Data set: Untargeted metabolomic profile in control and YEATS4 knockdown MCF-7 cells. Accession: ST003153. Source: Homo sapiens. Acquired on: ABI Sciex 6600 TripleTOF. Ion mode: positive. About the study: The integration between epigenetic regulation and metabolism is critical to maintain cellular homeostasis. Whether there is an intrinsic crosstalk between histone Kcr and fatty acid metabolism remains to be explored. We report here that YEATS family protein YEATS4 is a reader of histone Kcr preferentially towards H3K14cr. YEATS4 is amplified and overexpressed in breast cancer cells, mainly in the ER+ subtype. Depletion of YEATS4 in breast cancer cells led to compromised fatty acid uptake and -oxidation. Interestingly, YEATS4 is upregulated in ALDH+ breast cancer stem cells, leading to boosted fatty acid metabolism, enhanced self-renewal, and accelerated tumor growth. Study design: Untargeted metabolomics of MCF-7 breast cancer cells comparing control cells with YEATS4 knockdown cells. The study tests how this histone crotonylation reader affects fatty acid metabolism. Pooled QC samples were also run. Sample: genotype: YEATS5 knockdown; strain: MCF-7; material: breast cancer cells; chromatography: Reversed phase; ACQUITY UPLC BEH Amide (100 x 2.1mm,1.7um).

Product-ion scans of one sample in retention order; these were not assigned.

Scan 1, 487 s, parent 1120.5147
72.0831 50
86.0975 50
212.1077 50
218.1554 50
244.1047 50
320.2160 50
572.2628 50
583.3363 50
709.3793 50
710.3828 50
965.6826 50
966.0102 50
972.1307 50
972.3148 50
1006.5067 50
1012.1279 50
1012.7450 50
1015.5377 50
1022.3701 50
1022.5543 50
1022.7071 50
1038.5521 50
1038.7560 50
1050.5479 50
1056.3590 50
1057.3688 75
1057.5835 99
1057.8167 100

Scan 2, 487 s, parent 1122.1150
218.1534 67
242.1566 67
244.0937 67
319.2209 67
357.1510 67
470.2307 67
581.2981 67
611.2723 67
809.4297 67
896.9527 67
956.4854 67
994.9432 67
1022.5498 67
1038.9417 67
1060.9683 67
1079.2471 67
1098.0872 67
1101.4707 67
1105.9202 67
1114.7804 67
1115.1746 67
1118.9181 67
1119.3131 67
1119.4447 67
1119.6516 100
1119.8021 67
1120.2489 100
1120.5217 100

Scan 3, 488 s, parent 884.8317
56.0502 50
70.0666 50
72.0831 75
84.0494 50
86.0988 75
114.0585 50
120.0857 100
214.1204 50
226.0893 50
229.1020 50
230.0688 25
244.0982 75
246.1290 25
259.0831 25
261.9753 25
278.1236 25
319.2085 50
340.1428 50
345.1244 25
357.1511 50
411.2496 50
450.2397 50
470.2582 50
488.2371 50
644.2632 50
692.3174 50
709.3607 75
827.3810 50

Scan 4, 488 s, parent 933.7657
72.0831 100
84.0482 37
86.0975 95
102.0603 28
120.0857 50
136.0850 19
159.0837 19
173.0641 19
187.0754 37
198.0935 19
216.1033 28
218.1576 19
219.1592 19
226.0829 19
229.0914 19
242.1632 19
244.1091 69
246.1202 28
259.0989 19
288.0902 19
319.2085 67
357.1511 53
413.2356 28
450.2666 28
470.2521 37
581.3084 28
709.3682 47
710.3492 28

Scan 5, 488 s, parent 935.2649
72.0843 100
84.0520 50
86.0962 100
102.0618 50
104.0577 50
114.0585 50
120.0857 50
121.0920 50
214.1266 50
218.1617 50
229.0957 50
244.1004 75
319.2210 50
345.1323 50
357.1537 75
450.2606 50
470.2491 50
553.2967 50
557.2773 50
571.3052 50
581.3016 50
672.3584 50
709.3719 100
711.3459 50
722.8657 50
745.8604 50
747.4348 50
808.4467 50

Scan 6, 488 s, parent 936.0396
72.0819 50
84.0456 37
86.0975 100
120.0842 37
133.0657 25
187.0773 25
229.0914 37
244.1113 37
246.1136 37
293.1237 37
319.2060 37
320.2161 25
357.1644 62
358.1930 25
450.2576 25
470.2430 37
471.2034 25
571.3052 25
581.2847 25
607.3282 25
701.3062 25
709.3719 37
730.8451 25
794.5927 25
796.4121 25
808.4426 37
860.4241 25
887.9306 25

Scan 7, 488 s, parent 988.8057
72.0807 100
84.0507 38
86.1001 38
120.0827 38
136.0784 38
147.1153 25
171.0824 25
173.0604 25
187.0792 51
198.0935 25
218.1555 38
219.1634 38
229.0935 38
244.1048 38
246.1202 38
300.1381 38
319.2060 64
320.2086 38
357.1564 68
358.1558 25
413.2242 38
450.2666 38
470.2368 64
473.1884 38
488.2371 25
709.3719 51
955.4992 38
956.5247 51

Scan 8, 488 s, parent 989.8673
56.0513 38
72.0843 51
86.0975 85
104.0563 51
114.0570 38
120.0857 38
214.1204 25
216.1095 25
218.1493 38
228.1416 25
244.0982 63
300.1259 38
319.2009 65
320.2086 38
357.1511 63
358.1504 38
450.2487 63
470.2582 63
581.3051 63
709.3832 51
745.8718 38
796.4081 38
808.4547 38
809.4420 38
955.5339 38
956.8507 38
957.1855 100
957.5334 51

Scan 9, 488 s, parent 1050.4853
72.0819 27
86.0988 27
184.0773 27
218.1555 27
219.1572 18
244.0982 46
319.2085 100
320.2262 18
321.0793 18
343.1639 18
357.1591 27
450.2576 27
455.1555 18
470.2399 27
471.2431 18
472.2504 18
553.2901 18
571.2952 18
572.3067 27
581.2949 36
709.3757 56
710.3567 18
736.8451 18
746.3785 18
795.3931 18
808.4147 18
844.4178 18
994.9169 27

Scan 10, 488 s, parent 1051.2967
72.0819 60
86.0988 100
102.0575 60
147.1170 60
218.1638 40
229.0893 40
244.1091 80
246.1180 40
319.2185 100
357.1511 100
442.2449 40
450.2517 60
451.2691 40
581.2983 60
682.3253 40
686.3142 40
701.2876 40
709.3719 80
710.3567 40
808.4426 60
955.4992 40
956.4986 40
962.4930 40
963.9324 40
968.7205 60
1012.3204 80
1049.3003 80
1049.4232 100

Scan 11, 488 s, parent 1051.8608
72.0807 41
216.1095 27
218.1617 27
228.1458 27
244.1004 100
246.1114 27
319.2009 68
357.1511 41
450.2487 41
451.2632 27
470.2552 41
571.3052 55
689.3698 27
709.3607 41
808.4227 27
809.4299 27
830.3873 27
884.4624 27
924.4985 27
956.5073 27
966.8973 27
972.5297 55
1023.0400 41
1048.5493 41
1048.6676 41
1049.4824 41
1050.2838 41
1051.8695 68

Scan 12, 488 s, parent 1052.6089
72.0831 100
175.0908 50
244.1048 50
314.1790 50
319.2060 100
320.2111 50
357.1431 100
442.2479 50
451.2602 50
470.2491 100
488.2433 50
581.3051 75
582.3016 50
709.3832 50
799.5961 50
808.4387 50
904.4859 50
935.4357 50
962.3187 50
972.3193 50
972.7269 75
992.4493 50
994.9391 50
1003.3215 75
1038.3396 75
1050.3385 75
1050.6118 75
1050.7439 75

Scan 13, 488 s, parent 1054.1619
84.0829 40
223.0839 40
244.1048 40
357.1564 60
413.2156 40
470.2338 60
633.3763 40
709.3607 40
939.4805 40
956.5247 40
965.3466 40
972.7138 40
978.4861 40
1012.5396 40
1012.8929 40
1022.5411 40
1025.8604 40
1041.6118 40
1046.0524 40
1046.8116 40
1047.8213 40
1050.4069 40
1050.6757 60
1050.7759 40
1050.8806 40
1051.4229 60
1051.7828 100
1051.9242 60

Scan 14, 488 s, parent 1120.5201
84.0817 40
120.0857 40
229.0914 40
244.1048 40
319.2085 100
320.2086 40
357.1564 40
450.2606 40
470.2368 80
709.3682 40
746.3671 40
830.3873 40
924.8318 40
965.6873 40
972.3369 40
994.3274 60
1006.0255 40
1006.5159 40
1012.5396 40
1038.3486 40
1038.5479 40
1040.0612 40
1049.4324 40
1052.0746 40
1053.1598 40
1054.3459 80
1054.5969 60
1120.5267 99

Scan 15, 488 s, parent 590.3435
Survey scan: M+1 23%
84.0817 100
105.0766 100
129.1059 100
173.2010 50
191.0969 50
208.1191 50
226.1294 50
243.1527 50
322.0218 50
376.3307 43
387.9376 43
390.0719 43
392.9695 43
412.0965 43
415.9799 50
418.6556 43
421.7958 43
423.0494 43
424.2325 43
426.3134 43
429.6715 43
443.0728 50
492.2325 50
529.9745 50
532.2838 50
534.3057 50
543.2896 50
590.3360 50

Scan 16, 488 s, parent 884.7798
70.0690 40
72.0831 100
84.0443 40
86.0988 80
120.0811 60
129.1059 40
136.0752 40
229.1212 40
244.1026 80
246.1356 40
259.1012 20
272.1467 20
293.1237 40
340.1350 40
343.1795 40
344.1252 20
345.1740 20
347.1665 20
357.1484 60
357.3185 20
358.1770 20
419.6944 40
471.2065 40
473.1793 40
571.2985 40
581.2881 40
635.1637 40
709.3682 40

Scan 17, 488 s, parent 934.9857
70.0643 40
71.0713 40
72.0819 80
74.0629 40
84.0482 40
86.0988 100
87.1006 60
102.0561 60
120.0827 100
130.0931 40
131.0856 40
133.0641 40
136.0784 40
147.1153 40
184.0811 40
186.0944 40
229.0914 40
244.0982 100
276.1724 60
301.1176 40
319.2085 40
357.1564 60
358.1584 40
422.1711 40
450.2576 40
451.2602 40
470.2491 60
581.3220 60

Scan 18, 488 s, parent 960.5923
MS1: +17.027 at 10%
72.0771 5
120.0811 5
201.8396 5
228.0864 5
242.1479 5
286.0448 5
319.2110 5
327.1185 5
357.1591 5
414.0903 5
470.2460 5
538.6121 5
562.2982 5
618.2135 5
659.8306 5
705.3427 5
709.3795 5
710.3680 5
731.2631 5
733.3358 5
746.8740 5
764.8829 5
794.4857 5
795.8768 5
808.3707 5
826.4434 5
935.5517 11
960.5843 100

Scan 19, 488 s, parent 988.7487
56.0502 75
72.0831 100
86.1040 100
104.0577 50
114.0555 75
120.0827 100
214.1245 50
218.1617 50
229.0957 50
244.1048 75
300.1332 50
319.2210 75
328.1487 50
357.1591 75
443.2326 50
450.2666 100
470.2460 50
471.2400 50
473.1854 75
571.2783 50
581.3152 50
582.2914 50
587.3112 50
683.3021 50
709.3607 75
808.4346 75
955.5122 75
960.5800 75

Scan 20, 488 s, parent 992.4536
86.1001 75
147.1204 50
187.0773 50
244.1069 50
313.1262 25
319.2110 75
357.1670 100
413.2071 25
420.0140 25
424.2036 25
470.2368 50
536.2175 50
571.3052 50
581.2915 50
803.2205 25
808.3987 25
809.4100 25
843.9973 25
883.9734 50
942.7139 25
943.8232 25
944.1643 50
944.7042 50
946.4328 25
955.5296 50
958.0422 50
965.6610 50
974.2748 50

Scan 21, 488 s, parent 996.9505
287.1535 50
319.2060 100
329.1729 50
332.1706 50
345.1270 50
357.1830 50
509.0298 50
593.8412 50
618.2345 50
688.8237 50
707.6549 50
731.3581 50
745.8220 50
753.4020 50
754.4208 50
785.3891 50
807.4400 50
837.6766 50
847.2667 50
870.5038 50
876.8844 50
878.6707 50
882.2361 50
886.9217 50
923.2128 50
939.5623 50
944.1212 50
991.3826 100

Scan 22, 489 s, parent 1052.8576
72.0819 50
104.0577 50
120.0827 50
319.2009 100
357.1564 100
442.2361 50
450.2546 75
470.2430 50
471.2492 50
709.3757 50
746.3747 50
945.1060 50
948.4963 50
989.9318 50
994.5490 50
996.6465 50
996.7529 50
996.9526 100
997.2677 50
997.4453 50
998.3243 50
1002.9299 50
1009.5322 50
1022.2265 50
1031.1019 50
1036.1082 50
1036.4701 50
1050.8578 75

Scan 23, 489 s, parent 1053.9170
114.0630 67
120.0888 67
184.0830 67
201.1314 100
218.1576 67
244.0894 67
319.2135 67
581.2915 67
800.3672 67
809.4219 67
972.7357 67
996.5622 67
1000.0345 67
1009.3401 67
1015.5335 67
1026.6122 67
1038.8513 67
1043.6130 67
1045.5480 67
1048.6722 67
1050.6665 67
1050.8533 67
1050.9763 67
1051.6096 67
1051.7281 67
1051.8467 67
1052.0244 100
1052.1885 67

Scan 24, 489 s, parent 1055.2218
229.1020 50
244.1091 50
274.1186 25
319.2085 25
353.1915 25
357.1431 25
375.0831 25
470.2338 50
634.3599 25
709.3458 25
787.3675 25
845.4473 50
868.4442 25
902.1459 25
972.7401 50
994.4205 25
994.7263 25
995.0676 25
1000.9325 25
1001.8620 25
1003.1836 25
1020.2459 50
1048.7632 50
1051.1039 50
1051.7965 50
1053.1141 75
1053.3605 50
1055.2131 100

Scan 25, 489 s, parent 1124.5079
86.0975 67
320.2086 67
357.1484 33
358.1504 33
470.2460 33
498.2310 33
681.2684 33
950.6400 33
959.4260 33
977.6818 33
982.1692 67
1008.3938 33
1053.1506 67
1053.7300 33
1053.8896 33
1054.1862 67
1054.3276 33
1054.4646 33
1054.9301 67
1055.1628 67
1055.3593 67
1055.5372 100
1055.6742 67
1056.0396 67
1094.4393 67
1119.2382 67
1121.7219 67
1121.8585 67

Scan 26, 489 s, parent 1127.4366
184.0849 50
353.3764 25
368.6710 25
406.9177 25
703.7349 25
842.8300 25
885.6581 25
932.5666 25
965.0934 25
971.7761 25
972.3281 50
1007.3141 25
1012.0164 50
1054.0950 25
1055.5190 25
1055.6240 25
1057.2821 25
1062.3331 25
1064.5789 25
1079.0488 25
1079.2843 25
1123.5160 50
1124.3029 50
1124.4490 75
1124.6704 50
1124.7788 100
1125.0946 50
1125.2596 50

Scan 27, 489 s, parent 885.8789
70.0632 40
72.0868 40
84.0470 60
86.0976 100
88.0424 40
102.0605 40
120.0844 40
130.0532 40
136.0770 40
204.0984 40
229.1322 40
244.0964 40
263.1166 40
319.2065 80
357.1889 40
423.8107 40
450.2614 40
470.2438 60
478.7203 40
581.3094 60
643.3836 40
683.3511 40
709.3732 40
710.3654 40
808.4280 40
809.4313 40
832.6460 40
869.0671 40

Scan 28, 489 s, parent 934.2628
44.0487 24
72.0856 61
86.1002 100
102.0563 36
114.0617 24
120.0813 49
129.1062 24
130.0917 24
136.0754 36
186.0871 24
204.0964 24
216.1036 24
218.1662 24
244.1118 24
259.0971 24
276.1658 24
278.1241 24
286.1476 24
319.2191 36
357.1623 49
450.2614 36
470.2560 36
473.1893 36
581.3026 49
709.3582 75
710.3842 49
731.3251 36
808.4401 36

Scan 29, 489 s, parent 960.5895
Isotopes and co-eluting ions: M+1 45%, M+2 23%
104.0536 5
184.0815 3
204.1044 3
216.7570 3
229.0875 3
234.9874 3
243.2540 3
276.1635 3
292.9750 3
293.1868 3
299.1874 3
319.2090 3
349.0550 3
357.1517 5
470.2498 8
542.8058 3
552.5739 3
564.7880 3
596.9903 3
598.8047 3
656.1258 3
665.1998 3
709.3582 3
746.6333 3
755.5999 3
764.9037 3
950.6589 5
960.5947 100

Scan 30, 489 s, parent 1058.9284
184.0795 100
230.8372 33
252.8152 67
256.2231 33
319.2040 33
333.2376 33
345.1459 33
600.6804 33
611.6071 33
616.3430 33
634.2584 33
635.1613 33
648.9065 33
669.3566 33
813.3264 33
854.1627 33
869.3074 33
933.2550 67
958.9750 33
960.5903 100
985.9358 33
990.4155 33
992.5484 33
993.5183 33
994.4843 33
997.1141 67
999.7785 67
1012.5368 67

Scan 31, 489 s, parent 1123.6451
72.0808 50
86.1002 50
87.1007 50
88.0397 50
184.0795 50
244.0986 100
246.1096 50
319.2166 50
330.1815 25
470.2407 50
589.6543 25
671.5800 50
709.3694 25
873.5972 50
1012.3445 50
1026.1907 50
1050.5681 50
1051.9305 50
1058.8108 50
1058.9160 50
1059.1583 50
1059.4146 50
1079.1799 50
1092.2061 50
1105.6887 50
1116.4302 50
1119.3905 50
1119.5880 50

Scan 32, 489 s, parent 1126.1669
222.9331 20
244.1030 20
319.2166 20
690.3602 20
956.0526 40
966.0295 20
1005.8623 20
1006.2858 20
1008.0162 20
1014.2100 20
1018.7983 20
1019.3322 20
1027.4652 20
1028.7134 20
1034.2426 20
1035.1014 20
1038.7490 20
1115.5757 40
1121.5826 40
1121.8510 40
1122.3829 40
1123.1223 40
1123.2448 40
1123.5179 60
1123.6593 60
1123.8477 40
1124.3849 40
1126.1763 100

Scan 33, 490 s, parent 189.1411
57.0458 5
60.0577 5
70.0667 47
74.0739 5
84.0831 100
85.0679 10
86.0963 5
106.9071 9
116.0743 6
130.0933 5
144.1173 25

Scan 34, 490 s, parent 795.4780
41.9632 8
70.0667 20
72.0832 8
73.9445 8
78.9512 8
84.0831 12
86.0976 20
120.0844 8
159.0964 8
184.0795 8
310.1843 8
328.1289 4
330.2274 4
331.1295 4
331.7589 4
340.1382 4
342.7636 4
345.2033 8
374.7028 8
407.2502 23
504.2919 8
524.2739 8
552.6169 8
553.2580 8
592.8221 8
601.3695 100
653.9569 8
777.3058 8

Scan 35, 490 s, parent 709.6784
60.0457 26
102.0575 18
106.0527 100
129.1059 17
187.0773 12
217.0898 15
635.1530 19
635.3514 32
635.5533 16
638.5542 12
638.7566 13
638.9520 12
655.5740 83
655.7719 83
655.9734 69
656.1750 33
656.3766 12
657.7708 19
657.9691 20
658.1637 14
661.1741 27
661.3693 51
661.5753 36
661.7741 20
694.9601 16
707.2549 27
707.3894 54
707.5315 43

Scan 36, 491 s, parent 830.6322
72.0819 4
84.0443 4
86.1001 4
101.0732 6
106.0556 4
129.0740 3
130.0466 4
212.1159 3
217.0919 4
387.6581 3
655.5740 4
655.7755 16
655.9734 4
661.5717 4
707.4006 4
707.5352 4
707.6698 4
712.0620 3
748.3840 3
749.2186 3
774.1808 4
807.7794 4
810.4578 7
810.6178 6
810.7899 16
822.4404 4
828.1209 4
830.6221 100

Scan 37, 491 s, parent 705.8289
44.0505 5
56.0502 5
86.0988 43
102.0575 7
104.0534 15
106.0556 5
114.0555 5
120.0873 5
129.1075 14
157.1399 5
184.0773 5
185.1409 5
187.0811 7
230.1583 5
360.2226 5
379.1797 5
443.7120 5
444.2184 5
523.8419 5
530.2268 9
569.2747 11
592.3386 7
657.0537 7
675.8978 7
700.3277 13
703.5447 7
703.6826 7
705.8279 100

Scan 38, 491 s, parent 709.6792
60.0467 23
84.0456 17
102.0561 15
106.0513 100
129.1027 16
187.0773 9
217.0878 15
635.1601 14
635.3478 25
635.5497 22
638.7602 16
638.9556 12
655.5704 52
655.7719 94
655.9771 68
656.1750 31
656.3947 10
657.7672 12
657.9727 12
658.1637 17
661.1705 35
661.3837 40
661.5789 27
661.7741 10
707.2437 27
707.3857 50
707.5277 33
707.6772 12

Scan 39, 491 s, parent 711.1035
60.0457 29
70.0666 64
71.0654 13
84.0816 72
86.0988 18
88.0396 13
102.0589 44
104.0591 13
106.0513 74
129.1043 100
183.1518 9
184.1574 9
185.0874 9
187.0715 9
195.0748 9
217.0836 13
240.1444 13
386.1846 13
635.1530 13
635.3585 13
635.5533 13
655.5740 43
655.7683 60
655.9879 22
656.3839 13
656.5747 13
661.3729 18
661.5789 13

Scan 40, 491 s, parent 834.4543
86.1014 3
101.0732 3
129.1027 3
222.0439 3
267.0080 2
293.9086 2
296.9740 2
300.1283 2
336.8409 2
341.0272 2
493.0778 2
496.2347 2
514.6924 2
586.2523 3
635.9608 3
656.1823 3
656.3802 2
656.9781 2
708.2531 3
708.3953 5
711.1509 3
794.6917 3
811.6265 3
826.4636 3
827.8014 3
831.4648 3
831.9390 3
834.4420 100

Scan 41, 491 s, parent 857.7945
828.1209 28
828.2948 100
828.4566 66
828.6346 37
834.4460 11
834.6165 22
834.7789 18

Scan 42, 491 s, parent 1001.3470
129.1043 3
182.0826 2
184.0887 3
191.1416 2
217.1561 2
331.0036 2
385.3703 2
399.8050 2
512.1577 2
515.1740 2
548.3360 2
612.4926 2
663.6011 3
822.4807 2
822.6702 3
827.9591 3
828.1371 3
828.2908 21
828.4647 5
828.6386 7
828.8126 3
841.6348 3
842.1160 3
857.5325 3
897.2138 3
954.0878 3
998.2487 3
1001.3549 100

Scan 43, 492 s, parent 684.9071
70.0690 40
86.0988 40
87.0560 40
129.1091 60
130.0610 40
199.0718 20
212.0873 20
226.1358 20
244.1377 40
313.2033 40
402.2338 100
402.7328 40
430.1203 40
543.2896 40
585.2661 40
635.1567 40
635.3586 40
635.5605 40
635.7589 40
638.3839 40
639.3536 40
655.5813 60
655.7684 80
655.9772 80
656.3912 80
661.1742 40
661.3802 40
661.5790 60

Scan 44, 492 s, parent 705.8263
84.0469 17
86.0975 100
104.0534 26
106.0513 17
129.1059 65
147.0795 26
183.1556 26
226.1294 17
244.1377 17
429.6978 17
443.7002 17
500.2501 17
530.2075 17
569.2815 34
570.2745 17
628.3885 17
635.1425 17
635.3586 17
635.5569 17
638.5579 34
638.7639 26
641.9503 17
649.3602 17
652.1780 17
655.5741 34
655.7756 43
685.2286 26
705.8243 26

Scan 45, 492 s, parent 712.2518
86.1014 28
106.0542 28
129.1059 18
184.0773 18
187.0831 9
217.0899 9
223.8843 9
226.1252 9
234.1734 9
240.1096 9
241.1146 9
345.1558 9
422.2607 9
464.9915 9
477.2969 9
567.4890 9
569.2748 9
592.3045 9
674.9520 18
702.0620 18
703.6827 18
705.8280 18
705.9662 100
706.1193 46
706.2500 79
706.3994 28
707.0831 18
707.3784 18

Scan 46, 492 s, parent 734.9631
70.0666 65
86.0975 65
101.0732 33
102.0547 33
106.0498 100
199.0758 33
235.0947 16
241.0579 16
319.3918 16
380.2587 16
619.3253 33
655.5633 49
655.7756 33
658.3802 33
661.1815 33
661.3730 33
661.5718 33
664.5682 33
682.0024 33
694.6787 33
704.8128 33
705.9624 65
706.1118 33
706.2500 33
706.4069 33
707.4045 33
709.9673 33
712.2458 33

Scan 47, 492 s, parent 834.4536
255.1148 5
284.1584 5
295.1073 5
374.1638 5
387.2072 5
430.0911 5
514.7181 5
655.9736 9
661.5718 9
690.8096 5
692.4247 5
694.9603 5
705.9662 9
706.2350 5
707.1279 5
707.2326 9
707.3970 9
709.9636 9
789.0997 9
805.9432 9
807.9553 9
810.4459 14
810.6299 9
810.7980 9
810.9621 9
831.4568 14
831.8905 9
834.4543 100

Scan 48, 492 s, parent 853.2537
70.0690 6
72.0819 9
86.0975 41
120.0842 6
166.0882 6
166.8134 6
184.0831 6
223.1154 6
287.1583 6
823.7993 9
823.9808 6
824.1382 6
834.2797 23
834.4502 100
834.6085 64
834.7872 31
834.9456 9
835.1121 6
836.9407 6

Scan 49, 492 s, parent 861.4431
237.2848 33
337.6824 33
465.0643 33
532.5400 33
580.6276 33
724.9454 33
756.9320 33
783.3857 33
800.4349 33
819.4085 33
820.9138 33
822.2632 33
822.6582 33
823.4041 33
823.6420 33
823.7872 33
824.2955 33
825.1754 33
826.0476 67
827.9431 33
828.1251 33
828.2747 33
831.9554 100
832.1418 67
832.3000 100
842.7852 67
845.2676 67
861.4386 67

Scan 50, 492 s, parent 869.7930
196.8335 12
204.0900 23
215.1375 12
292.1548 12
338.8377 12
343.8958 12
382.2125 12
548.4414 12
554.1334 12
697.5413 12
718.3235 12
827.9512 100
828.1292 91
828.2990 35
828.4689 23
828.6226 23
828.8006 23
831.7689 23
832.1256 23
832.2797 23
837.4733 23
861.2571 23
861.4551 23
865.1342 23
865.2955 35
865.4608 47
865.6262 23
865.7875 23

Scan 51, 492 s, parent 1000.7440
178.9745 25
184.0811 25
198.9628 50
217.1541 25
276.9787 25
513.0073 25
527.6089 25
559.2565 25
746.3095 25
763.6320 25
820.2897 25
820.8936 25
827.8056 25
827.9553 100
828.1292 75
828.2828 75
828.4608 75
841.1132 25
844.5200 25
860.9601 25
863.4898 25
865.1094 50
865.2748 50
865.4732 50
865.6428 75
865.7833 50
997.3300 50
1000.7503 75
